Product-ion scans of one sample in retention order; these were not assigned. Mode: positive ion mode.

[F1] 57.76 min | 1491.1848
744.7251 59
745.7245 59
746.7229 100
747.6919 92
758.7101 12
759.7076 11
760.7078 11
761.7158 10
928.8160 8
1432.1716 9

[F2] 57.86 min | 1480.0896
720.6694 98
733.6830 24
734.6656 71
746.6450 100
747.7058 30
748.6561 21
760.5818 71
774.7025 21
778.7758 12
917.6934 10

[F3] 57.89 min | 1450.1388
364.1768 3
605.4274 1
702.5942 1
706.6450 2
724.5948 2
746.5940 56
747.6052 100
748.6162 68
970.8817 2
1431.9210 2

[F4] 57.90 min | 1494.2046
746.7269 62
747.7229 100
748.6969 55
760.6997 8
761.7094 17
762.7209 9
929.7401 5
930.7810 9
931.8176 5
1435.2242 5

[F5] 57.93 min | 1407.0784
364.2549 38
365.2699 37
563.5906 17
702.5627 37
703.6285 100
704.6240 85
705.6147 43
925.9078 15
926.8990 30
927.8607 25

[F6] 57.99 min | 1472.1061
629.6610 100
702.6174 19
769.9222 38
770.6287 70
771.2429 10
911.5040 9
1187.8461 9
1189.0577 16
1411.0734 10
1454.2610 12

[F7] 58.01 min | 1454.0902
364.1382 22
389.2556 10
392.2635 10
561.5616 6
611.5547 10
702.5251 35
751.8099 19
752.5800 100
924.8218 7
974.8960 15

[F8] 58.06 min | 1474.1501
631.6042 18
746.6125 73
747.6286 60
756.0594 18
771.7096 31
772.6987 93
773.7141 100
955.6812 15
994.8318 15
995.9132 66

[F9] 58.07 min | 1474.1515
629.7334 25
630.6794 35
702.9840 22
704.6316 17
746.6546 77
770.5398 15
771.7515 40
772.6354 100
972.5569 15
994.9966 25

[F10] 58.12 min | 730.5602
184.0728 37
292.2990 3
293.3019 5
339.2885 66
340.2918 100
341.2946 56
390.2749 10
391.2792 14
392.2815 9
712.5492 3

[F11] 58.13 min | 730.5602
339.3414 14
340.3373 23
341.3322 14
390.3717 64
391.3307 100
392.2929 65
561.5907 2
589.7031 3
711.7634 4
712.6458 27

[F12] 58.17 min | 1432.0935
390.2510 53
563.5754 43
702.6161 39
703.6191 58
704.5735 62
728.6625 76
729.5991 100
730.6081 53
951.8599 36
952.8315 45

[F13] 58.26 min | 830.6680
183.9784 52
631.6935 61
645.7859 71
689.7390 39
707.5388 7
771.5375 100
772.5862 23
787.5949 40
812.8517 33
813.7303 8

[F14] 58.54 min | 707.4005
184.0695 9
321.9758 36
333.3568 30
351.3160 100
566.6097 4
587.5794 4
609.5682 4
688.5875 4
689.7318 12
690.3992 42

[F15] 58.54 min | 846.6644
124.9993 4
146.9812 4
184.0728 100
283.2625 6
309.2782 5
662.5577 1
663.5623 2
787.5495 3

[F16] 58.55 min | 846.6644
183.9773 34
283.2967 10
309.2620 11
660.7560 6
661.6797 45
705.7039 9
786.6308 12
787.6232 100
788.6588 88
846.6626 100

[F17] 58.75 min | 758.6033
184.0150 100
489.2794 6
490.3001 3
504.4088 7
616.8230 3
617.6326 35
638.7314 2
659.6308 13
660.6246 10
698.6078 4

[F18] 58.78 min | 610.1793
149.0446 12
221.0840 32
239.0945 7
266.9985 15
281.0505 22
285.0091 17
299.0609 11
355.0690 100
400.9834 16
415.0359 11

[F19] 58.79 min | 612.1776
149.0445 19
221.0838 39
223.0802 15
281.0503 20
283.0475 15
285.0089 17
355.0688 65
356.0697 45
357.0668 100
402.9811 19

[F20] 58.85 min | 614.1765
221.0837 26
223.0802 28
268.9953 16
283.0471 23
287.0059 17
355.0689 21
356.0698 28
357.0667 100
358.0669 49
359.0643 57

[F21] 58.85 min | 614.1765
223.0075 3
283.0154 5
355.0853 19
356.0886 28
357.0812 100
358.0736 49
359.0558 63
373.1161 5
581.1490 8
597.1656 5

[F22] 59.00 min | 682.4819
262.3308 7
297.2246 24
311.3516 32
397.4556 6
536.6746 10
537.6964 10
606.0196 5
663.7433 5
664.8188 52
665.6093 100

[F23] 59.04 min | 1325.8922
327.0589 12
439.2029 11
483.6730 7
495.2657 100
551.3260 98
552.3036 8
607.3880 41
783.1572 7
803.4797 7
1276.3521 7

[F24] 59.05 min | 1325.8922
327.0378 2
383.1285 2
439.3064 7
495.3162 28
551.3507 25
607.4175 36
663.4699 100
664.1580 3

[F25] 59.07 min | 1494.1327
605.6453 71
606.6758 100
607.6512 36
706.7061 2
735.8599 1
746.7062 39
747.6776 59
748.6957 41
788.7236 2
1353.3156 2

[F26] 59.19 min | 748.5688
184.0058 27
185.0053 6
186.0115 2
364.2788 1
605.6660 10
606.6921 14
607.6370 100

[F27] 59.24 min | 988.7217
352.1994 27
646.6423 51
810.7599 27
826.8495 19
836.6566 17
926.9093 18
928.7921 44
945.6061 23
969.6879 21
970.9442 100

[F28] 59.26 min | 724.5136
361.3040 31
364.2625 100
386.3362 7
577.6243 5
583.5643 5
599.5844 11
600.6097 25
601.6123 5
681.5248 66
706.6060 15

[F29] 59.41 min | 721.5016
184.0266 100
185.0000 13
185.9619 2
579.7365 3
580.6646 12
597.7682 3
661.5948 1
702.9413 1
703.7612 3
704.8311 1

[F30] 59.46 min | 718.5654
184.0164 66
340.2755 22
378.2971 58
379.2833 86
380.2621 46
392.3221 20
393.3184 35
394.3159 21
577.5873 100
700.6265 31

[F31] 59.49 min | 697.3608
209.1529 2
305.2742 20
323.3029 100
340.0047 30
677.7922 2
679.0291 6
680.2883 60

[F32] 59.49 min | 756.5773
95.0850 5
146.9815 7
184.0730 6
363.2885 57
364.2919 100
365.2944 63
392.2934 12
393.2947 18
394.2970 9
697.5149 11

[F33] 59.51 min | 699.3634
97.1007 7
150.0113 6
156.0352 6
280.2991 100
281.3028 18
294.3146 28
342.0009 9
428.0678 6
457.8146 6
538.7456 6

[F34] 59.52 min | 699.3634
280.2458 11
305.2966 17
323.2705 90
324.3191 56
325.3165 46
339.9777 18
341.0066 14
341.9790 20
681.2774 47
682.3129 100

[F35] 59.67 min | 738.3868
294.2903 8
295.2797 8
378.2707 8
400.2936 5
414.3549 3
575.6099 3
597.6330 6
679.5317 4
695.5540 100
720.6724 4

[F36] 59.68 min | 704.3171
184.0683 100
339.3925 16
340.3701 21
364.3147 80
365.2997 93
366.3884 54
392.3754 21
563.6909 87
685.8603 27
686.7167 52

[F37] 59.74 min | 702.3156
95.0850 2
135.1159 2
265.2493 3
266.2841 5
311.2601 4
313.2720 3
339.2883 100
364.2595 14
609.2244 2
702.3184 56

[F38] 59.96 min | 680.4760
311.2539 20
535.5877 23
557.6527 14
561.6405 16
583.6711 14
621.6542 13
622.6477 19
624.5146 22
662.6509 100
663.6551 55

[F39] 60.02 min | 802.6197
184.0222 51
386.2912 4
603.6451 10
617.6671 3
661.6694 17
679.6852 9
758.6776 11
759.6406 100
760.6398 4
784.7893 3

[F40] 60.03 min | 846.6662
120.9657 7
146.9812 20
164.0076 12
184.0727 100
641.5830 11
661.6105 26
663.5630 23
683.5853 6
705.5692 29
787.5524 32

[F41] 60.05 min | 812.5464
146.9814 42
184.0728 100
207.9976 82
605.5488 27
606.5513 15
627.5303 21
628.5331 40
629.5367 21
752.5248 28
753.5288 18

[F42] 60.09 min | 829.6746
183.9668 100
629.6281 4
630.5791 17
644.6531 4
667.7112 7
688.6120 5
769.6880 7
770.5968 5
786.5845 25
811.6902 43

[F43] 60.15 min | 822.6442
184.0225 24
395.3914 2
639.6807 1
681.6750 100
762.6661 5
763.6605 15

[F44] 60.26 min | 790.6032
184.0131 53
185.0045 12
186.0336 4
591.7319 2
605.6135 100
606.4974 2
649.6638 3
731.6508 2
747.7225 6

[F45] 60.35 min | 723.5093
109.1005 2
124.9990 2
146.9814 53
184.0728 100
185.0764 29
186.0774 16
340.0035 5
577.5004 7
577.5738 6
599.4898 12

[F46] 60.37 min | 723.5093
184.0404 15
185.0204 5
577.6099 40
599.5800 100
600.5234 6
625.5586 11
664.6335 7
681.7057 5
705.7383 21
706.5063 30

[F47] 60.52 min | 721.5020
165.9884 2
184.0180 100
185.0008 8
483.5486 2
579.7880 2
580.7272 9
623.6440 3
663.7121 3
703.7013 10
704.6924 4

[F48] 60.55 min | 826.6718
120.9657 12
124.9994 6
164.0080 6
167.9794 5
184.0728 100
185.0764 15
186.0773 6
222.0131 8
487.2202 5
685.5508 5

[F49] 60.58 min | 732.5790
364.3705 73
365.3441 100
366.3268 54
367.3844 18
368.3896 34
369.3969 22
392.4081 48
393.3750 74
394.3539 44
714.7040 47

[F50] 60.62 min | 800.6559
184.0282 100
185.0176 16
615.7287 4
620.7987 5
658.7161 5
659.7068 38
740.6612 4
741.6954 6
757.6425 19
782.7768 19

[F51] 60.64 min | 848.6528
124.9996 1
167.9796 1
184.0730 10
484.3234 3
485.3265 1
668.5948 1
686.6048 2
687.6064 1
830.6511 1
848.6557 100

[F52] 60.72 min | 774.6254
124.9996 4
167.9795 2
184.0729 100
185.0765 15
186.0773 4
731.4963 1

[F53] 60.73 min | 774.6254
183.9591 100
184.9401 17
185.9595 3
504.3621 3
505.3909 5
506.3903 1
508.4008 1
509.4161 1
533.4042 1
731.5367 4

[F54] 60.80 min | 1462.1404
339.2651 13
392.2738 60
393.2809 38
589.4603 15
591.4670 15
730.5255 99
731.7374 100
732.5919 81
983.0054 24
1288.5321 16

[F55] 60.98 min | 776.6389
104.1066 1
124.9995 3
146.9816 2
184.0729 100
185.0765 21
186.0772 8
652.5984 12
653.6031 1

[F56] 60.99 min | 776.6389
184.0040 100
184.9780 19
185.9735 4
652.6528 66
653.2932 2
732.6157 2
733.6522 4

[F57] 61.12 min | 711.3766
319.2889 20
337.3002 78
339.9768 20
565.5917 100
587.5970 45
590.5973 13
591.6339 32
613.5479 15
693.7455 12
694.4053 31

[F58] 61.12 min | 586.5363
131.8858 19
157.8205 20
215.0909 22
303.9368 20
313.2730 37
316.7237 19
392.3843 44
420.6647 20
530.3710 20
586.5426 100

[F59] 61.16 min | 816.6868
98.9837 2
104.1066 1
124.9995 10
126.0028 1
127.0036 1
184.0729 100
185.0765 30
186.0773 19
187.0806 2

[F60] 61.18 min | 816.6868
184.0140 100
185.0302 37
186.0211 22
187.0724 3
631.6868 17
757.6298 9
773.6732 11
798.7810 29
799.8260 3
807.5289 5

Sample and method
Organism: Homo sapiens
Mass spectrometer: LTQ Orbitrap Velos
Study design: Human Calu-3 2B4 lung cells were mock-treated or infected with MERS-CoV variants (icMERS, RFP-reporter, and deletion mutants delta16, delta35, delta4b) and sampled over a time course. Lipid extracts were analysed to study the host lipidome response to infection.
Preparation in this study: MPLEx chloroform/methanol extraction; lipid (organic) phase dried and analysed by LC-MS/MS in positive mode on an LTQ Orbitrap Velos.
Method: lipidomics, positive mode
Material: Calu-3 2B4 cells
Time: 0 hours
Treatment: MERS-CoV delta35 mutant infection
Project: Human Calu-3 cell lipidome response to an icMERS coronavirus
